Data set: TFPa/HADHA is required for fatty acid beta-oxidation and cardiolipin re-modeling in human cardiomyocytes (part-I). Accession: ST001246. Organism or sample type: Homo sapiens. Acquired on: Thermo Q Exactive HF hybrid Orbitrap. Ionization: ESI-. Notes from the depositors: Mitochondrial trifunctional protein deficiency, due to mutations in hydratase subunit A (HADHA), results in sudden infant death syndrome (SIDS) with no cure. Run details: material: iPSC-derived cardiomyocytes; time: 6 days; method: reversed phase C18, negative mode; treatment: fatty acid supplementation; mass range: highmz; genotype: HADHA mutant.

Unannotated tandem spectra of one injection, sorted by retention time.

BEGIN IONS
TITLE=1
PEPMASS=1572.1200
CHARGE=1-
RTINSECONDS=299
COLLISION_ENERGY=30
283.2643 999
152.9945 461
701.5123 410
788.5412 384
281.2488 281
304.2275 176
304.2669 169
713.0931 167
78.9579 156
419.2575 150
236.4072 95
372.2361 85
1217.1639 84
1442.7277 83
129.3151 77
143.5923 77
209.4299 76
162.6361 75
END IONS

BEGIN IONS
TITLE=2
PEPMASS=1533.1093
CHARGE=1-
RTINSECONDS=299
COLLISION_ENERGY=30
269.2486 999
749.5363 586
304.2581 249
430.1963 78
513.6743 76
317.6065 73
528.7339 72
206.4260 69
749.8375 69
372.9330 64
71.6002 62
71.5506 61
89.1687 61
74.6994 58
END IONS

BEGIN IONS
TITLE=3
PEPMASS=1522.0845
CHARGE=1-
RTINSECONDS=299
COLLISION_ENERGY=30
303.2342 999
304.2469 924
255.2331 341
713.7571 275
738.5125 274
108.9021 154
87.2700 153
152.8765 144
109.5363 138
167.1393 135
132.3844 127
END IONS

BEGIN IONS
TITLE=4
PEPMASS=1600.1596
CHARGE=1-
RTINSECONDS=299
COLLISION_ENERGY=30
304.2571 999
711.4064 325
175.1365 280
263.1378 255
564.0941 251
159.4269 249
163.2820 248
1181.2274 245
118.0610 240
END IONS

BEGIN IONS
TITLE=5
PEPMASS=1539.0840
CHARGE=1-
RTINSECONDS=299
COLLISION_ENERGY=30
283.2641 999
788.5459 857
701.5103 593
152.9948 513
304.2274 449
281.2500 216
78.9577 213
304.2690 189
419.2556 168
157.3378 141
306.8773 141
358.2863 130
269.2503 129
979.5455 123
518.1559 120
184.3905 120
289.9401 118
389.0760 112
END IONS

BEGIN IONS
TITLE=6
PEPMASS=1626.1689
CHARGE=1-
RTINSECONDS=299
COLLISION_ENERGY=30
304.2401 999
279.2333 629
281.2510 342
713.0758 295
769.5645 260
768.5568 203
180.0363 195
1277.1400 185
161.4498 185
888.5598 176
156.3615 169
759.3619 169
584.7764 164
232.6696 161
110.4490 144
85.6305 133
END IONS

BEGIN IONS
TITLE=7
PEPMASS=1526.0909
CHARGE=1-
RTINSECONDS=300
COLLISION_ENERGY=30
304.2316 999
269.2496 554
749.5407 484
281.2493 432
711.3331 338
869.3933 272
72.9002 256
324.7435 248
147.2769 227
END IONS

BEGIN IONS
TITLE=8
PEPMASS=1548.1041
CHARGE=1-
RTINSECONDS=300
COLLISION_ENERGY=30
303.2335 999
281.2482 679
764.5256 662
304.2466 523
713.1963 181
255.2348 132
329.2489 110
287.1705 109
589.3286 100
85.5333 91
661.9637 88
189.3399 77
93.6508 75
END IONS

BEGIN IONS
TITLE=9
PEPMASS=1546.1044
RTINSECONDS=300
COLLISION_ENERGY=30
304.2433 999
283.2643 344
1453.4956 267
787.7917 236
788.5482 234
448.1986 233
1148.6458 217
1162.7330 216
80.4061 211
593.8550 210
1063.3846 199
72.6422 195
103.6232 191
350.8931 190
END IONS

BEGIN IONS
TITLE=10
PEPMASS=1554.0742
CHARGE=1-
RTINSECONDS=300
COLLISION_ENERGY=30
304.2387 999
283.2638 885
701.5002 279
613.5867 277
1111.3070 261
711.3663 255
298.7791 250
107.3943 228
765.9423 228
96.5542 227
122.1292 221
74.9210 201
END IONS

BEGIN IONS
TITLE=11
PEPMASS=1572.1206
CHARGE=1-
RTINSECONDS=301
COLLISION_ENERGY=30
283.2643 999
281.2490 469
701.5106 452
788.5439 410
304.2357 372
152.9947 372
78.9578 327
419.2569 171
712.8657 161
413.3578 96
1091.9053 91
90.7504 91
331.3802 86
110.5501 81
118.0087 80
150.4401 80
76.3596 79
353.1782 78
END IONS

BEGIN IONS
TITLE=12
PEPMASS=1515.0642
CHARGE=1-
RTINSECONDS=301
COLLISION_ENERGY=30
269.2495 999
304.2571 920
711.2859 329
749.5339 259
152.7070 244
281.2438 240
85.4889 239
365.6171 232
321.6386 231
964.5526 225
277.1122 220
526.7983 215
174.4346 205
87.9864 196
END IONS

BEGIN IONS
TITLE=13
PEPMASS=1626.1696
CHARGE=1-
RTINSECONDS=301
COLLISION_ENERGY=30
304.2509 999
279.2330 425
712.9555 366
405.1969 221
84.7309 217
470.5767 209
99.1389 207
223.6546 200
287.2493 195
250.6563 179
193.5498 169
END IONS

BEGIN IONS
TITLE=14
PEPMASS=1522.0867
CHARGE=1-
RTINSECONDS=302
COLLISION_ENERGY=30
303.2333 999
304.2313 650
281.2486 429
764.5164 283
304.2673 230
711.3353 223
950.1982 216
588.8752 189
171.7916 187
298.8987 181
675.5546 177
274.2274 163
75.0081 160
100.0777 158
98.8108 158
END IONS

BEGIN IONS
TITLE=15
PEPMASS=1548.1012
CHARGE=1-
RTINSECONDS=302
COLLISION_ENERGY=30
303.2322 999
764.5236 829
281.2492 727
304.2479 499
713.1362 122
1118.6134 96
742.4532 89
1193.7355 82
111.9458 78
261.0059 74
87.4794 73
119.5548 69
82.1929 66
88.0770 65
END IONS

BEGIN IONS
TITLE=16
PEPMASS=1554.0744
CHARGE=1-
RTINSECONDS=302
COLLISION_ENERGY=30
283.2645 999
281.2464 513
304.2243 513
304.2649 416
701.5094 308
419.2532 230
226.0121 198
154.8075 193
575.6800 191
191.9784 177
235.3607 175
END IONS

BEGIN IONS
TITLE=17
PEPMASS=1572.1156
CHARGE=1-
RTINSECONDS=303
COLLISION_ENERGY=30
304.2489 999
283.2638 384
712.9020 322
303.2335 311
110.8672 209
152.9956 205
84.1616 203
571.8620 201
309.3773 180
140.9952 178
278.0626 177
281.2505 167
160.0378 165
257.8116 159
147.7019 149
END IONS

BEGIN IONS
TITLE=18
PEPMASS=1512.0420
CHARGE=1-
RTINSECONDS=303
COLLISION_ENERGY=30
304.2356 999
303.2361 319
765.5258 243
936.7316 230
952.6276 202
141.1909 200
120.6859 198
221.1855 196
90.6200 195
302.5113 192
245.1496 173
END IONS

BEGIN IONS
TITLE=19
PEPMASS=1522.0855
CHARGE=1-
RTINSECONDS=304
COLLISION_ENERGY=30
304.2540 999
303.2318 797
713.0156 389
281.2483 360
764.5358 238
86.0955 207
555.0723 185
146.3352 158
END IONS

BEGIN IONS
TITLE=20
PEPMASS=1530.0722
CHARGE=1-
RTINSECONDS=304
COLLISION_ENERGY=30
303.2329 999
304.2512 894
281.2489 772
764.5225 393
327.2345 314
988.4996 204
407.9276 197
444.7206 195
745.1633 195
191.8357 181
160.5404 178
300.1858 175
END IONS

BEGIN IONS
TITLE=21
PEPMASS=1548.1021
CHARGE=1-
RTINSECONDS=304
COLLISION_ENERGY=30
303.2328 999
304.2563 846
764.5246 679
281.2482 341
304.2198 211
368.9012 200
105.2712 195
292.6339 189
115.2605 189
190.8034 183
74.7647 179
157.6728 165
END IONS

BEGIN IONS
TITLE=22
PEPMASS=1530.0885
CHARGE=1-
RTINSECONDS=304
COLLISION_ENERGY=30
303.2331 999
304.2454 746
281.2481 719
764.5255 703
746.5165 209
476.7378 192
711.3012 188
297.0765 180
742.7004 179
1481.1377 178
191.0267 170
151.1857 156
END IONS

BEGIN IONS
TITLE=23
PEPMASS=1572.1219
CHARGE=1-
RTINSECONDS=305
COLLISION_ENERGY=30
304.2516 999
283.2633 953
701.5178 253
714.0349 245
788.5374 228
139.5043 186
152.9948 181
347.7050 172
171.5594 148
END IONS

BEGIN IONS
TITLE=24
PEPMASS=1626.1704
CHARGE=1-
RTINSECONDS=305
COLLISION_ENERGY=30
304.2538 999
305.2489 604
769.5574 230
713.8492 226
294.0409 189
255.2317 183
908.3118 174
370.6874 161
194.1087 146
590.1409 143
END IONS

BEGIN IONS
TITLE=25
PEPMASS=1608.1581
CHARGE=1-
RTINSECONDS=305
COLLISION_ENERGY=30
304.2286 999
305.2525 760
303.2361 696
934.3745 603
711.3501 549
1058.6674 476
453.5185 440
71.5199 431
75.7614 425
72.2728 400
END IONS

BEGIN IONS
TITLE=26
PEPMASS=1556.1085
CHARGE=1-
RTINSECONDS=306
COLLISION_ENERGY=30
304.2646 999
304.2255 858
713.0114 662
772.5281 651
327.2310 615
182.2365 499
575.7846 488
462.3106 484
90.9152 480
227.6099 471
338.6722 443
195.4253 435
END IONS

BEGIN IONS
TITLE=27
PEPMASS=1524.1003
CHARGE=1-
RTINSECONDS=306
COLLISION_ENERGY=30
279.2326 999
281.2491 521
740.5219 520
304.2348 314
711.3696 113
979.1931 92
776.6039 84
594.9627 84
316.5950 81
88.3346 72
129.3116 71
304.2693 69
71.8850 62
END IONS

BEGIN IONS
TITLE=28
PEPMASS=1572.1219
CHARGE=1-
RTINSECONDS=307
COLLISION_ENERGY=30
283.2646 999
304.2648 489
304.2257 454
152.9951 454
391.9424 256
788.5493 252
94.8638 248
711.8264 240
79.1408 235
102.6832 235
657.9601 218
857.5917 216
218.9716 212
105.3190 205
93.9678 205
117.1633 202
394.9505 193
262.3095 189
END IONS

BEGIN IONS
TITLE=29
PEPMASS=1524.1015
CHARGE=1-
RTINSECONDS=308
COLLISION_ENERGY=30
279.2326 999
281.2487 377
304.2571 341
740.5214 312
131.4330 84
80.7353 84
171.2553 83
193.6194 82
81.6792 80
114.7329 79
81.5047 78
83.2981 78
87.6567 75
78.3466 73
END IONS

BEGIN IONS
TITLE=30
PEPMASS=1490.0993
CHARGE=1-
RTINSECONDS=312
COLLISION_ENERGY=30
303.2321 999
722.5122 550
304.2369 461
259.2429 136
118.1284 108
232.1999 104
217.1436 98
END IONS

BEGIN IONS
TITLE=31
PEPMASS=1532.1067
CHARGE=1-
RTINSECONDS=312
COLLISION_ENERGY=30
303.2343 999
722.5182 869
304.2584 803
622.4286 293
1137.1204 269
685.8713 254
308.8444 232
256.9698 228
74.5604 226
72.1378 213
99.2904 212
76.6133 204
END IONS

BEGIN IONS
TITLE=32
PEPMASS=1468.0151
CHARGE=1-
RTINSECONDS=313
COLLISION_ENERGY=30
303.2333 999
722.5089 560
304.2388 427
259.2416 109
436.2846 98
712.4415 97
712.3176 89
1369.3234 88
108.1099 82
454.2248 81
205.1925 78
1188.2222 77
730.7403 76
1141.3265 75
84.9034 72
488.1412 71
128.1339 70
249.2900 69
END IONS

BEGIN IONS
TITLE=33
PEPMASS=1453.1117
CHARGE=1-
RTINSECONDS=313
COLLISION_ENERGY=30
303.2334 999
722.5118 535
304.2429 266
436.2856 162
712.8756 62
929.4141 53
78.9580 50
259.2423 49
512.5165 45
948.5982 45
149.1060 43
131.0668 42
END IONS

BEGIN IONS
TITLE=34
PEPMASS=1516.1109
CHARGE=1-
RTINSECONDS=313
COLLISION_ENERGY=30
303.2328 999
722.5106 380
304.2638 190
304.2229 181
711.3952 155
436.2797 144
1157.9126 112
200.5295 101
395.0596 97
484.3653 93
84.1279 91
139.8618 91
93.7872 90
1318.8665 90
END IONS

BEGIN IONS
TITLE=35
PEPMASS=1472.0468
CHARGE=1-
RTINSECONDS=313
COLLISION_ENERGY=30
303.2333 999
329.2452 462
722.5131 301
304.2286 288
748.5281 288
304.2678 242
436.2776 232
1089.0911 155
620.0064 152
1382.6409 149
475.7934 146
818.8400 140
874.4737 139
577.2234 137
170.8349 134
691.1635 134
604.8347 133
78.8846 119
END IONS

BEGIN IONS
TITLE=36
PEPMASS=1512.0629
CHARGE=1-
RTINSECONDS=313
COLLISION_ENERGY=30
304.2292 999
304.2683 688
1017.0991 471
147.8319 408
1386.3519 372
293.0225 366
152.9944 362
290.9823 350
END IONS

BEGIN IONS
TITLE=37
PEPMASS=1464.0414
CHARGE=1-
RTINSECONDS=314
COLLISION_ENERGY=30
304.2492 999
303.2333 333
1453.3848 183
383.3796 151
163.8253 150
END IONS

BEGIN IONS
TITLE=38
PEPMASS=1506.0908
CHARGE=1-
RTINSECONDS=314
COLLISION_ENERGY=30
303.2336 999
304.2506 986
723.5098 355
78.8027 273
788.0596 266
1235.4417 260
450.5856 244
616.6117 234
76.7001 231
183.4952 221
102.8735 210
END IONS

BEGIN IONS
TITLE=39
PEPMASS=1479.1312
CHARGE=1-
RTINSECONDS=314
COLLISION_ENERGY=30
749.5333 999
329.2484 975
748.5279 875
303.2332 746
329.2899 212
351.8195 196
END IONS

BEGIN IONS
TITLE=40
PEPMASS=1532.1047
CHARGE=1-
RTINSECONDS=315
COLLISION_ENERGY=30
303.2336 999
304.2404 830
722.5139 270
711.3864 241
204.8875 204
759.1066 193
748.5299 184
158.3109 183
101.0833 177
458.8019 177
110.4190 174
150.3226 165
90.3385 163
585.0474 153
74.3583 142
117.5246 139
END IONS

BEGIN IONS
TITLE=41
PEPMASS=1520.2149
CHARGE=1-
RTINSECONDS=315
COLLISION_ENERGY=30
304.2474 999
716.5776 727
78.9578 449
715.5821 323
168.0424 247
711.3799 231
1495.8119 220
201.0194 218
592.8106 218
109.2208 201
180.7619 193
123.0570 186
200.8772 184
93.1411 170
END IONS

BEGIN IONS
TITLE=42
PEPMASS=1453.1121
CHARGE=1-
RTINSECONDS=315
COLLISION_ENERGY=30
303.2331 999
722.5135 539
436.2830 159
304.2563 98
418.2746 89
78.9578 76
259.2425 68
140.0109 32
303.2730 27
712.9167 27
304.2212 21
1297.6224 21
196.0374 21
END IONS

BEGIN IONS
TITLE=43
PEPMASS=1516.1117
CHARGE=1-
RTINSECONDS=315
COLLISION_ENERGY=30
304.2507 999
303.2337 703
723.5253 232
304.2129 212
909.7702 204
251.8021 194
571.7399 188
112.9169 187
91.4399 170
74.4544 170
83.3614 169
84.0185 161
END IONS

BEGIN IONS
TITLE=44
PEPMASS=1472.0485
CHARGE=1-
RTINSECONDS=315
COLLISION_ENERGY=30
303.2330 999
748.5287 311
722.5151 305
329.2487 156
436.2846 133
259.2437 77
462.3004 63
304.2484 58
78.9579 55
418.2750 39
196.0367 33
140.0112 21
END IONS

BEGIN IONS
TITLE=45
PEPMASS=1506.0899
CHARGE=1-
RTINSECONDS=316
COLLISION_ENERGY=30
303.2333 999
722.5170 919
304.2417 585
78.9581 139
123.0155 112
259.2475 111
168.0403 109
134.5384 103
221.1851 101
281.4828 99
149.2559 98
85.1923 93
110.5839 87
END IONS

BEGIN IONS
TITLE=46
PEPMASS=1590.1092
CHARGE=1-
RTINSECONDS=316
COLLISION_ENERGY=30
304.2528 999
711.4284 302
283.2618 218
111.3558 209
245.6709 190
84.3112 172
117.3495 158
END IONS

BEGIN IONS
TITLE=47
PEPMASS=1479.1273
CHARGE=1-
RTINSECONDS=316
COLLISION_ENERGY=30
303.2328 999
748.5302 717
329.2490 308
462.3004 151
304.2364 104
259.2430 98
78.9578 78
444.2892 39
140.0110 39
196.0373 28
1160.2472 22
870.4551 22
303.2723 21
1159.9219 21
END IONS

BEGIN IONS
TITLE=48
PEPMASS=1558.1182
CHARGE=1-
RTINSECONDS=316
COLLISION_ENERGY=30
303.2324 999
304.2513 989
713.5191 334
1175.9658 207
586.0405 204
621.1573 193
124.2056 191
733.8055 184
140.0794 183
87.7403 169
82.7908 168
137.9356 164
END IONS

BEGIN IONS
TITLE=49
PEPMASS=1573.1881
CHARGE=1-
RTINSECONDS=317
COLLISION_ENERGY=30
304.2380 999
715.5695 548
711.5005 352
1031.0713 272
1212.9553 264
578.4469 256
72.8201 236
78.9579 235
935.0764 227
707.3685 227
723.9529 225
114.8405 220
85.9292 218
123.1440 212
END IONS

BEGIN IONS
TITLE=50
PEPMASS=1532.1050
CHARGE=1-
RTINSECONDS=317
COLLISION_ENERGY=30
303.2332 999
748.5291 659
304.2426 308
444.2950 85
462.3034 82
712.8322 79
259.2455 67
809.9725 66
782.8542 66
1168.7224 62
95.9256 62
213.2867 61
88.1979 58
93.5089 52
END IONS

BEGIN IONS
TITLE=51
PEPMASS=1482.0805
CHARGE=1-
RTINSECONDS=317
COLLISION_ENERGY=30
303.2332 999
748.5264 494
304.2477 263
78.9578 93
462.2981 87
329.2451 61
259.2449 58
202.0700 47
107.0195 46
618.5239 45
444.2866 45
318.1542 44
END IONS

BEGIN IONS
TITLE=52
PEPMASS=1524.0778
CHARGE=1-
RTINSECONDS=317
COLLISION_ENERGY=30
304.2477 999
329.2494 909
303.2330 654
774.5417 354
715.5788 348
711.4255 245
168.0427 240
748.5272 226
1266.7893 223
113.1352 221
318.1186 209
118.2495 184
78.9577 173
END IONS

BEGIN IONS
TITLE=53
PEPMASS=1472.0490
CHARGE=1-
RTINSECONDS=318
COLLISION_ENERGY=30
303.2338 999
748.5291 364
722.5108 352
304.2618 319
157.1637 88
1384.2629 84
712.6261 76
247.0154 72
END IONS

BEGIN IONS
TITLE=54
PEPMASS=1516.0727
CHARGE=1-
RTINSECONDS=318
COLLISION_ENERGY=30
304.2536 999
303.2305 403
305.2496 403
766.5392 363
257.9290 281
111.9794 203
139.3149 174
END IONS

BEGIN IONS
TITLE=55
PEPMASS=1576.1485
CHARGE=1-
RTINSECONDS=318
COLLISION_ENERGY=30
304.2428 999
255.2323 629
713.1429 195
189.4300 177
409.1888 174
1078.2382 165
1299.1323 154
91.7975 152
175.2816 151
201.4164 149
211.5716 148
232.3756 145
157.1131 136
75.2745 134
124.5126 130
END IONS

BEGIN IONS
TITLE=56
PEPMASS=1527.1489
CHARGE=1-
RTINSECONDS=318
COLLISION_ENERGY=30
255.2331 999
304.2472 355
718.5374 332
719.5432 137
256.2362 130
711.4850 96
106.2930 70
89.2111 68
315.8747 64
132.0386 63
883.7397 60
END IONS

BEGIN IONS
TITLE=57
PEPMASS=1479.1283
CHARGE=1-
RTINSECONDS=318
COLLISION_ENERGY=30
303.2336 999
748.5294 947
304.2544 545
713.7295 161
462.3000 119
1374.9478 107
1037.7192 100
236.1256 97
511.2324 93
109.9003 91
91.0843 86
END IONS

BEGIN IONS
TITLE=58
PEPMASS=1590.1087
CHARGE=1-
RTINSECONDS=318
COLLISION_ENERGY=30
304.2298 999
713.0875 617
304.2695 495
1035.9475 339
132.7749 336
444.4055 284
END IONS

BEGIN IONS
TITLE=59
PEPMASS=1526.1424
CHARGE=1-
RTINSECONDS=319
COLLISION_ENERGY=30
255.2329 999
718.5447 288
304.2635 53
303.2339 39
304.2309 30
85.9661 27
482.9726 26
186.7785 26
781.9103 26
128.0327 26
128.5051 26
83.4490 24
80.2473 23
END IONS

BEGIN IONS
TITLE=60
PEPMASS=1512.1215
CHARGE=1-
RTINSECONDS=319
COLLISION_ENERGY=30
255.2339 999
718.5392 586
304.2345 482
712.8921 120
100.1615 110
1363.6334 105
154.2393 96
192.9088 92
394.5042 89
82.7965 88
180.0847 85
141.2200 84
END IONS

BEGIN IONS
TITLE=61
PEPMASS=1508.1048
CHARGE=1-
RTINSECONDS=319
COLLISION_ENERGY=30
774.5434 999
329.2509 594
304.2646 362
304.2242 302
713.3768 301
543.7509 195
200.5103 192
770.2602 185
1089.3071 184
144.4806 183
1125.0659 182
198.5186 176
116.4660 174
79.1714 166
96.8799 163
95.9296 158
END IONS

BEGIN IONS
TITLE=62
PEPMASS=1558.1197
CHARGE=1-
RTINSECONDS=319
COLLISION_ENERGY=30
304.2568 999
303.2342 702
711.4404 366
110.9611 260
188.3492 227
77.1040 205
120.1040 195
124.6933 190
117.2173 190
END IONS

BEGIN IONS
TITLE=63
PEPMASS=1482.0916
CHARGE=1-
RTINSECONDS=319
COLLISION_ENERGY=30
303.2330 999
748.5291 664
462.2985 121
259.2431 96
304.2593 71
444.2881 64
78.9578 37
303.2729 25
196.0379 23
711.4045 21
END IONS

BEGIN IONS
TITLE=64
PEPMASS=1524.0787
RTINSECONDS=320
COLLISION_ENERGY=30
303.2327 999
304.2619 616
329.2490 481
748.5292 447
713.1080 412
333.7396 318
927.6617 296
97.9170 279
550.6813 275
82.8048 272
524.2745 265
88.3262 254
318.9464 254
85.3259 243
302.1159 229
70.6878 211
END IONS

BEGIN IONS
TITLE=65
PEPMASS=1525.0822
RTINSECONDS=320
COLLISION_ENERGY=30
304.2545 999
303.2342 295
329.2512 295
240.0474 263
711.4323 256
559.2766 216
85.1161 214
629.0825 200
774.5438 196
END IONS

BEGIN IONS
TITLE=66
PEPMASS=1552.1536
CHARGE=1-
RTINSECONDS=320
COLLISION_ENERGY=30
255.2327 999
281.2484 532
304.2482 520
718.5361 423
744.5541 322
713.2646 137
575.1937 102
87.7664 89
161.1084 87
1130.1538 85
601.7135 82
92.0421 80
111.2017 80
355.1673 75
END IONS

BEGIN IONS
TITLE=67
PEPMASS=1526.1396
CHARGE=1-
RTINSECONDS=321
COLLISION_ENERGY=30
255.2330 999
718.5410 526
304.2447 153
713.8589 70
902.2693 31
713.7327 29
464.7659 27
480.3141 26
429.2473 26
342.7720 25
369.6189 25
493.7015 25
77.7175 25
150.8468 22
208.9873 22
END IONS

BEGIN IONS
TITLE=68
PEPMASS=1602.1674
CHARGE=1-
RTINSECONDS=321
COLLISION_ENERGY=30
304.2531 999
255.2324 684
713.1921 210
305.2471 198
1490.8356 178
456.2071 178
434.1059 154
132.9058 151
299.3498 151
70.1648 132
END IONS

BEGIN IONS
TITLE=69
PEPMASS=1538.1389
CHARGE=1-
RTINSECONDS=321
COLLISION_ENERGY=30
255.2324 999
304.2561 657
744.5566 258
711.4753 230
281.2481 208
1195.9528 186
718.5406 175
834.3631 164
864.4642 160
440.7310 159
85.0475 145
195.5454 145
206.1429 144
154.6478 139
END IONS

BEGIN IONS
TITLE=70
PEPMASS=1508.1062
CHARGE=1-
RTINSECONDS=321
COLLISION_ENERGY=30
303.2334 999
748.5312 420
329.2500 396
304.2633 261
712.9702 143
462.2975 125
719.7997 101
151.6109 94
169.7125 90
160.6643 87
137.8503 82
314.0995 80
139.8130 80
278.8348 78
74.9469 75
162.5106 73
99.7180 71
END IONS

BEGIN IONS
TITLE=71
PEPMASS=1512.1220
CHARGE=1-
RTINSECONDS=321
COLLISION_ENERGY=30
255.2330 999
304.2435 866
713.5560 175
718.5465 168
608.1903 150
1206.7219 142
156.7200 137
106.9918 135
899.8123 134
END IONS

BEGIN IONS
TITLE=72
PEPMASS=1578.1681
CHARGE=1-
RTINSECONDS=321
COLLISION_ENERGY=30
281.2489 999
744.5544 743
255.2327 540
304.2505 260
310.4370 54
438.4144 53
510.0788 53
711.3638 52
158.0005 51
711.5095 50
229.1659 50
END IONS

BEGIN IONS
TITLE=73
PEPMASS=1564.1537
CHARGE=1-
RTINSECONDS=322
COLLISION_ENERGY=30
281.2484 999
255.2331 969
744.5514 759
304.2571 439
711.4275 182
1405.5143 133
1155.5901 123
1218.2904 111
933.3763 108
161.2802 107
104.3277 104
444.8179 102
216.5400 101
81.6626 99
116.7809 97
73.0214 97
233.6400 91
129.5369 87
END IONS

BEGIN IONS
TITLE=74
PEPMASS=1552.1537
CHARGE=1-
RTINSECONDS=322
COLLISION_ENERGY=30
255.2333 999
281.2486 524
304.2426 439
718.5444 317
744.5599 141
601.3148 94
1082.8503 93
405.4347 90
71.6894 83
853.5107 81
81.2633 76
138.7379 73
198.4543 73
101.2140 72
END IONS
